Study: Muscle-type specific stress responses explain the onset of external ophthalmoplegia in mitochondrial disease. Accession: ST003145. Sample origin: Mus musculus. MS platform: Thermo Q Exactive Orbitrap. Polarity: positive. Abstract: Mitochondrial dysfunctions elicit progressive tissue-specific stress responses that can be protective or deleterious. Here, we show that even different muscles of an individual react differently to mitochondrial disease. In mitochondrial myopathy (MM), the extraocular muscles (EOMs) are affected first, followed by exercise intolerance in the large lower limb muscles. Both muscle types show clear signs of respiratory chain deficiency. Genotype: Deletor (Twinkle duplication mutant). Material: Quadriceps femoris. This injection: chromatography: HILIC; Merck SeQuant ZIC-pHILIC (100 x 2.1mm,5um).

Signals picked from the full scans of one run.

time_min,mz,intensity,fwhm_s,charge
10.49,182.093,5.0e5,13,-
10.49,57.028,2.1e5,10,-
10.50,358.183,2.5e6,5,-
10.50,56.778,1.3e6,13,-
10.50,679.327,1.1e6,5,-
10.50,249.096,1.1e6,16,-
10.50,58.065,6.9e5,8,-
10.50,578.235,5.6e5,7,-
10.50,266.067,5.3e5,14,-
10.50,226.750,5.1e5,13,-
10.50,146.118,4.5e5,9,-
10.50,157.074,4.5e5,10,-
10.50,238.098,4.2e5,10,-
10.52,180.077,1.9e6,14,-
10.52,72.044,1.5e6,5,-
10.52,122.071,1.0e6,12,-
10.52,95.060,9.5e5,12,-
10.52,211.085,5.3e5,13,-
10.52,227.388,4.9e5,10,-
10.52,55.018,3.5e5,10,-
10.54,86.060,1.1e6,10,-
10.54,152.082,9.9e5,12,-
10.54,87.044,8.0e5,10,-
10.54,81.045,7.3e5,8,-
10.54,192.077,7.1e5,13,-
10.54,219.098,4.3e5,12,-
10.54,166.098,3.0e5,16,-
10.56,138.066,4.4e5,21,-
10.56,86.097,2.7e5,30,-
10.56,55.018,1.9e5,6,-
10.58,438.202,2.0e6,21,1
10.58,290.110,3.8e5,5,-
10.58,144.066,3.0e5,7,-
10.58,89.071,2.3e5,22,-
10.60,76.039,1.0e6,6,-
10.60,196.170,1.8e5,6,-
10.62,362.086,9.0e5,12,-
10.62,95.060,3.2e5,9,-
10.62,384.115,3.1e5,7,-
10.62,148.097,2.8e5,10,-
10.62,482.198,2.7e5,9,-
10.62,101.060,2.0e5,14,-
10.62,114.092,2.0e5,7,-
10.62,159.161,1.9e5,10,-
10.62,133.061,1.9e5,12,-
10.62,159.151,1.8e5,8,-
10.62,60.081,1.5e5,27,-
10.64,176.056,2.2e6,8,-
10.64,162.076,2.2e6,8,-
10.64,242.077,1.4e6,8,-
10.64,249.108,4.4e5,9,-
10.64,190.071,3.6e5,9,-
10.64,125.071,2.4e5,14,-
10.64,160.160,1.9e5,8,-
10.66,144.066,4.4e5,7,-
10.66,562.095,3.7e5,8,-
10.66,116.107,2.3e5,31,-
10.66,215.094,2.0e5,13,-
10.68,285.120,1.4e6,8,1
10.68,448.166,9.3e5,9,-
10.68,273.120,6.9e5,10,-
10.68,272.172,3.6e5,10,-
10.68,204.227,1.7e5,5,-
10.68,336.140,1.6e5,8,-
10.68,249.054,1.6e5,7,-
10.68,147.113,1.5e5,17,-
10.68,262.051,1.4e5,8,-
10.70,60.045,2.6e6,10,-
10.70,250.051,1.5e6,9,-
10.70,82.053,1.5e6,10,-
10.70,276.167,8.0e5,9,-
10.70,248.161,3.5e5,8,-
10.70,168.069,1.5e5,6,-
10.72,245.061,2.8e6,9,2
10.72,59.061,1.9e6,20,-
10.72,246.156,1.6e6,9,-
10.72,218.150,1.5e6,6,-
10.72,249.637,1.2e6,5,2
10.72,116.034,1.0e6,9,-
10.72,132.073,8.2e5,6,-
10.72,112.051,7.4e5,9,-
10.72,211.119,7.3e5,9,-
10.72,117.066,6.7e5,8,-
10.72,161.129,6.2e5,9,-
10.72,97.040,5.7e5,6,-
10.72,150.076,5.1e5,8,-
10.72,100.076,5.1e5,40,-
10.72,158.151,4.4e5,8,-
10.72,124.087,4.4e5,29,-
10.72,346.047,3.6e5,14,-
10.72,214.067,3.2e5,7,-
10.72,239.081,3.1e5,10,-
10.72,201.054,2.2e5,6,-
10.72,345.140,2.0e5,9,-
10.72,90.091,1.6e5,16,-
10.72,131.118,1.6e5,17,-
10.74,214.059,2.0e6,10,1
10.74,180.062,5.5e5,9,-
10.74,360.061,4.6e5,6,-
10.74,77.036,2.7e5,9,-
10.74,333.177,1.9e5,5,-
10.74,449.170,1.7e5,7,-
10.76,164.092,8.4e5,9,-
10.76,328.126,5.4e5,7,-
10.76,429.202,3.3e5,8,-
10.76,527.071,3.3e5,10,-
10.76,380.124,2.9e5,9,-
10.76,343.165,2.2e5,10,-
10.76,129.066,1.8e5,12,-
10.78,560.079,1.9e6,9,1
10.78,70.065,1.5e6,6,1
10.78,476.162,1.3e6,9,1
10.78,378.072,1.2e6,9,1
10.78,264.040,5.3e5,9,-
10.78,249.064,4.2e5,16,-
10.78,132.084,3.0e5,12,-
10.78,275.135,2.7e5,12,-
10.78,219.111,2.4e5,13,-
10.78,256.070,2.2e5,6,-
10.78,247.160,1.8e5,6,-
10.78,162.113,1.8e5,23,-
10.80,130.098,4.4e5,12,-
10.80,247.048,4.3e5,31,-
10.80,201.087,4.1e5,10,-
10.80,200.103,3.9e5,12,-
10.80,141.066,3.8e5,10,-
10.80,387.191,3.5e5,10,1
10.80,320.092,3.2e5,12,-
10.80,214.099,3.1e5,29,-
10.80,212.085,2.7e5,24,-
10.80,291.130,1.6e5,23,-
10.81,453.139,1.4e6,12,1
10.81,351.199,1.3e6,7,1
10.81,116.071,1.1e6,20,-
10.81,115.087,7.9e5,12,-
10.81,158.093,6.2e5,10,-
10.81,306.059,5.2e5,7,-
10.81,193.134,1.7e5,26,-
10.81,227.073,1.6e5,15,-
10.81,101.071,1.6e5,20,-
10.81,400.245,1.5e5,9,-
10.81,346.172,1.5e5,9,-
10.81,178.071,1.4e5,10,-
10.83,173.021,2.9e6,10,-
10.83,177.101,2.4e6,10,-
10.83,113.071,1.6e6,10,-
10.83,133.097,7.1e5,12,-
10.83,222.113,6.0e5,54,-
10.83,298.097,4.2e5,18,-
10.83,85.028,3.7e5,6,-
10.83,400.076,3.2e5,7,-
10.83,248.032,3.1e5,13,-
10.83,364.064,2.4e5,7,-
10.83,515.138,2.2e5,8,-
10.83,329.005,2.1e5,27,-
10.83,174.017,2.0e5,6,-
10.83,190.048,2.0e5,6,-
10.83,226.038,1.7e5,8,-
10.83,220.093,1.7e5,10,-
10.83,142.050,1.6e5,13,-
10.85,284.053,6.0e5,10,-
10.85,159.070,4.3e5,12,-
10.85,187.012,2.3e5,8,-
10.85,144.982,2.1e5,26,-
10.85,363.158,1.6e5,15,-
10.87,248.053,6.7e5,13,-
10.87,302.064,5.9e5,9,-
10.87,160.074,4.3e5,14,-
10.87,268.983,3.1e5,10,-
10.87,127.039,2.8e5,19,-
10.87,518.220,1.9e5,9,-
10.87,257.125,1.6e5,19,-
10.89,147.077,2.8e6,13,-
10.89,123.055,2.0e6,43,-
10.89,276.119,1.9e6,13,1
10.89,315.059,1.6e6,9,1
10.89,231.027,1.5e6,10,-
10.89,205.082,1.3e6,13,1
10.89,116.011,1.3e6,8,-
10.89,98.984,8.9e5,9,-
10.89,195.006,8.7e5,9,-
10.89,608.090,8.3e5,11,1
10.89,85.028,5.4e5,12,-
10.89,136.022,4.8e5,23,-
10.89,376.145,4.2e5,12,-
10.89,130.061,4.1e5,8,-
10.89,161.081,4.0e5,12,-
10.89,462.897,3.6e5,12,3
10.89,136.062,3.5e5,51,-
10.89,615.155,3.2e5,11,-
10.89,133.050,3.2e5,8,-
10.89,140.011,3.1e5,7,-
10.89,492.193,3.1e5,9,-
10.89,58.065,2.9e5,13,-
10.89,114.055,2.8e5,14,-
10.89,282.119,2.8e5,15,-
10.89,360.174,2.5e5,13,-
10.89,573.143,2.4e5,12,-
10.89,362.999,2.4e5,11,-
10.89,343.124,2.3e5,15,-
